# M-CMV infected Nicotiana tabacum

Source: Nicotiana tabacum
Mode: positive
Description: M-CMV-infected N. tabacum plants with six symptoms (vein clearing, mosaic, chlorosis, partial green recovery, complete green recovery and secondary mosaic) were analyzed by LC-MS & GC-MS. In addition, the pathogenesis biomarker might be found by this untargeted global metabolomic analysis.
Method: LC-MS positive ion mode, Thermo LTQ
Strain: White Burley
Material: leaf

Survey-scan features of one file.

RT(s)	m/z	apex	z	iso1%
302	314.4	1.8e4	-	-
302	273.3	1.7e4	-	-
302	651.1	9.2e3	-	-
302	251.2	4.7e4	1	17
302	327.3	1.8e4	-	-
302	465.3	1.0e4	-	-
302	655.6	9.4e3	-	-
303	990.6	3.7e4	-	-
303	360.5	2.2e4	-	-
303	332.5	1.4e4	-	-
303	797.6	1.2e4	-	-
303	308.4	1.1e4	-	-
303	412.4	1.0e4	-	-
303	706.1	8.9e3	-	-
303	447.5	8.8e3	-	-
303	711.4	8.8e3	-	-
303	365.3	2.0e4	-	-
303	482.9	1.5e4	-	-
303	929.0	1.3e4	-	-
303	793.0	1.3e4	-	-
304	272.3	4.0e4	-	-
304	355.5	2.7e4	-	-
304	638.2	2.7e4	-	-
304	432.1	2.7e4	-	-
304	349.4	1.7e4	-	-
304	996.9	1.6e4	-	-
304	793.7	1.3e4	-	-
304	769.6	8.7e3	-	-
304	643.5	3.2e4	-	-
304	293.2	1.7e4	-	-
304	669.4	1.4e4	-	-
304	324.3	1.1e4	-	-
304	464.4	9.9e3	-	-
304	481.3	9.4e3	-	-
304	441.1	8.6e3	-	-
305	603.4	2.1e4	-	-
305	274.5	1.7e4	-	-
305	458.2	1.5e4	-	-
305	480.4	1.4e4	-	-
305	502.5	1.1e4	-	-
